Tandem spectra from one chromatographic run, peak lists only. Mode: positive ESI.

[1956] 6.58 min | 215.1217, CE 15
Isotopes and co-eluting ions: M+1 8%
strong (>30%): 215.1250 215.1204 191.0816 173.1092 162.0749 156.9332 132.9359 130.0514 125.0347 118.9208 103.0461
medium (5-30%): 160.0805 130.9160 121.0967

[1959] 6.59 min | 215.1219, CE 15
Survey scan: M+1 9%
strong (>30%): 215.1240
medium (5-30%): 175.9169 175.8087 163.9525 148.9610 130.9960 108.0735

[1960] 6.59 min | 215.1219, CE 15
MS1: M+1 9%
strong (>30%): 215.1221
medium (5-30%): 189.0652 138.9840 97.9235

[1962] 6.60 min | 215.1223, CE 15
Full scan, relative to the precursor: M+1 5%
strong (>30%): 215.1235
medium (5-30%): 212.7818 211.9813 174.8943 173.0766 134.9373 129.9677 116.9252 99.9256 71.9730 67.8888 64.0675 57.9255

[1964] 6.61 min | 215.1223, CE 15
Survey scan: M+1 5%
strong (>30%): 215.1242
medium (5-30%): 201.0406 162.0495 127.0674

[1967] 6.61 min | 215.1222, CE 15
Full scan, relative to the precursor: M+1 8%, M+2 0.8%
strong (>30%): 215.1225
medium (5-30%): 160.9826 121.9597 117.1593 115.0151 100.9245 95.9908 74.0585
weak (<5%): 204.9974

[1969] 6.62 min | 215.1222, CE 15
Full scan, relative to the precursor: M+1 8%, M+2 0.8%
strong (>30%): 215.1223
medium (5-30%): 202.1128 200.1090 199.0036 163.0274 153.9126

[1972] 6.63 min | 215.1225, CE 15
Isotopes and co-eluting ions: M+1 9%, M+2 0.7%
strong (>30%): 215.1215 211.8057
medium (5-30%): 201.0438 171.0596 169.0046 145.0606 128.0905 121.0028 117.9271 116.8401 88.0309 86.9430 68.9125 63.0837

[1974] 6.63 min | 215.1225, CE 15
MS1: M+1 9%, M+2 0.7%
strong (>30%): 215.1221 134.0140 117.0669
medium (5-30%): 206.9904 162.9115 155.0646 142.8958 135.0953 133.0493 127.0698

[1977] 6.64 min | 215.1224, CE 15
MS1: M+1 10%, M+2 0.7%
strong (>30%): 215.1228 182.7992 154.8960 92.0731
medium (5-30%): 193.9597 187.0943 186.1240 181.0568 162.0046 152.1292 148.1031 147.1637 124.9613 124.0672 121.1038 87.9984 67.0761

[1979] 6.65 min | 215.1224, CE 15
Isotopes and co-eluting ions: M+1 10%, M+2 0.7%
strong (>30%): 215.1190 203.1303
medium (5-30%): 173.1254 173.0427 131.0667 106.9560

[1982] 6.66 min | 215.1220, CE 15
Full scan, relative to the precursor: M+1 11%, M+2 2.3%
strong (>30%): 215.1209 144.0514 118.9142
medium (5-30%): 201.0439 200.1337 196.2088 193.1681 172.8868 160.1397 160.0909 150.8459 127.9263 92.9642

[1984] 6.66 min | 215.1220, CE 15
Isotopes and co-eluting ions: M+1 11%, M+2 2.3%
strong (>30%): 215.1207 171.8222
medium (5-30%): 170.8623 83.9588

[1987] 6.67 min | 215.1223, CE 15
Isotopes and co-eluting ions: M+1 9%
strong (>30%): 215.1210
medium (5-30%): 187.1967 185.1025 166.9155 162.8339 162.0966 136.9152 131.9741 118.0583 113.8682 57.9347

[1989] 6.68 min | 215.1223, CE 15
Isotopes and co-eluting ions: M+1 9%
strong (>30%): 215.1233
medium (5-30%): 163.0883 156.9400 118.9320 116.9275 101.0540 83.0433

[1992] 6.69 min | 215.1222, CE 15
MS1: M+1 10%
strong (>30%): 215.1213 195.8336 185.2364 174.7858 165.9686 139.1277 122.9449 117.0511 114.9786 86.0389 59.9335
medium (5-30%): 202.0739 160.0756 159.0169 144.8133 121.0833 118.9137 115.8814 114.9741 112.9836 91.0480 83.9511 50.9294

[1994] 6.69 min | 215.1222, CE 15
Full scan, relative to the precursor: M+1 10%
strong (>30%): 215.1212
medium (5-30%): 199.8819 126.1255 77.0296

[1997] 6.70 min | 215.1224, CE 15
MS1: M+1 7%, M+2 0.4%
strong (>30%): 215.1199 205.9859 194.2371 189.8602 187.1979 185.1855 176.0017 153.0799 141.0084 138.9391 136.9170 118.9153 88.8942 83.9462 79.1150 53.9365 53.0698
medium (5-30%): 171.0314 155.1681 130.8960 126.0461 125.9488 100.9253 52.9981

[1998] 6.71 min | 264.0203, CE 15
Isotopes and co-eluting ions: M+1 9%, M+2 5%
strong (>30%): 253.3094 244.8327 244.1511 240.7495 190.7825 163.8657 159.0853 151.9153 149.9363 147.9184 130.8713 109.0606 83.9260

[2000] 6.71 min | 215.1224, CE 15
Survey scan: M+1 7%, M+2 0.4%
strong (>30%): 215.1238 169.8738
medium (5-30%): 142.0729 104.0684

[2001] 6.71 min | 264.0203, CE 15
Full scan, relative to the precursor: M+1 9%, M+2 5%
strong (>30%): 204.9221 185.8793 181.0499 175.1040 151.9171 150.0621 147.0914 142.9617
medium (5-30%): 226.9205 150.8959 102.9859

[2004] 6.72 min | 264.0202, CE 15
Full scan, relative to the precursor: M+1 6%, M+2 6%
strong (>30%): 252.7593 229.2168 195.0039 174.0719 173.1311 150.0869 128.9181
medium (5-30%): 262.3131 249.2922 243.1822 230.0658 194.9755 193.9279 192.0447 184.2219 183.8893 169.0686 168.9836 166.8143 156.9151 155.2023 155.1312 153.9072 149.0865 140.8903 134.8987 124.9005 115.9862 109.1105 101.9923 98.0692 64.0517 59.9045 57.9657

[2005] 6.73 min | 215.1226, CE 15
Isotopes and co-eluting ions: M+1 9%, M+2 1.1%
strong (>30%): 215.1263 215.1205 201.0841 186.9329 149.0885 138.9785 131.8909 117.0529 106.8778 105.0656 91.8960 55.9519

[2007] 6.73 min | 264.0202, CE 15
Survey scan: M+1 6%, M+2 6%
strong (>30%): 216.9367 164.8661 151.9154 149.8987
medium (5-30%): 207.0967 166.9059 156.8811

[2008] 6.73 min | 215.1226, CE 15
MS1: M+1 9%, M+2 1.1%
strong (>30%): 215.1213 155.0676
medium (5-30%): 171.9455 159.0141 128.9567

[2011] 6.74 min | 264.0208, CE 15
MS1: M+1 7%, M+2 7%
strong (>30%): 254.3005 247.1452 242.8329 240.9925 222.1921 208.1316 198.0735 185.8795 175.8045 140.9569 132.8992 130.9751 129.9888 129.1558 113.9565 110.9107 93.0448 72.0484 63.9966 61.9680 51.9452
medium (5-30%): 262.1732 233.0618 223.7694 190.9976 187.2005 172.0389 165.8706 120.8779 66.9428

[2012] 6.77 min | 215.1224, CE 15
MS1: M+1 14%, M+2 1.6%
strong (>30%): 201.0361 151.8576 136.9240

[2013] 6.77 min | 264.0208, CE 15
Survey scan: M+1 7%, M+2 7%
strong (>30%): 204.8331 182.9401 182.8022 172.9213 156.8843 151.9169 138.0920 133.9042 133.8966 92.9628

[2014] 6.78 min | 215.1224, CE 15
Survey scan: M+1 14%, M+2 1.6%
strong (>30%): 215.1215 201.0468 171.1115 149.9902 144.0758 135.0578 134.9254 96.9526

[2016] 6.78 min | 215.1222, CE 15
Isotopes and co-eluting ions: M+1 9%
strong (>30%): 199.8185 181.8711 155.9590 112.9836 110.9646 96.9870 72.0852
medium (5-30%): 203.9219 201.0501 199.0190 180.9613 169.1755 155.8848 134.9355 120.0418 116.9252 114.9803

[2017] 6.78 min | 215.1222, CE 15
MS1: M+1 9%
strong (>30%): 215.1238
medium (5-30%): 204.8926 202.0881 156.8513 144.0717 140.9565 122.9406 120.0729

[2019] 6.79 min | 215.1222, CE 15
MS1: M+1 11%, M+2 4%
strong (>30%): 215.1259 177.9878 137.1537 122.9406 84.9650 67.8933
medium (5-30%): 215.1198 197.0432 177.8431 152.9633 124.8893

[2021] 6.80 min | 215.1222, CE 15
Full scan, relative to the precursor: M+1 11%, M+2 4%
strong (>30%): 215.1184 212.9344 126.9669 116.9263 112.8931

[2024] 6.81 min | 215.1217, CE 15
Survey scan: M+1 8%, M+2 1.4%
strong (>30%): 215.1227 183.0342 173.1111 130.0861 87.8925
medium (5-30%): 185.8377 184.2252 179.1860 171.9282 170.9922 141.0015 118.9144 105.0104 102.0912 89.9432 86.9320 81.9531

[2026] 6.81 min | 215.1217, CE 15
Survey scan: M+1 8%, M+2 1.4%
strong (>30%): 215.1193 129.9436 82.9706

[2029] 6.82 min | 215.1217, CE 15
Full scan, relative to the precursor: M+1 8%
strong (>30%): 215.1222 157.0060 153.1232 147.9223 136.9234 131.8546 126.9274 120.9464 120.9007 112.9814 70.0641 68.9612
medium (5-30%): 176.1788 123.0734 107.9505 102.0798 91.0918 88.0473

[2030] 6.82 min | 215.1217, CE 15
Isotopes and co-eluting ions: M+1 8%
strong (>30%): 215.1192 202.0487 201.0437 196.0637 173.2172 168.2014 156.0909 147.9917 118.0572
medium (5-30%): 188.8082 184.9031 125.9178 116.0439

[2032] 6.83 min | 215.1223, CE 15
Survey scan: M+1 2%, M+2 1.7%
strong (>30%): 215.1227 211.9989 199.2563 196.1066 136.9225 134.8988 133.0463 118.9151 116.9250 116.1018 100.9837 100.0218 95.0423 81.0717
medium (5-30%): 147.8444 130.9730 114.1409 101.9746

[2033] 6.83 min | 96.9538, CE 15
strong (>30%): 90.1420 69.9449

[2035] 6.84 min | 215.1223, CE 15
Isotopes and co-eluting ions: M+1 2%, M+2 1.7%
strong (>30%): 215.1227 207.1716 183.0812 180.0683 158.9247 144.9037 134.9371 118.9127 82.9737

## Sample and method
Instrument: Waters SYNAPT G2-S
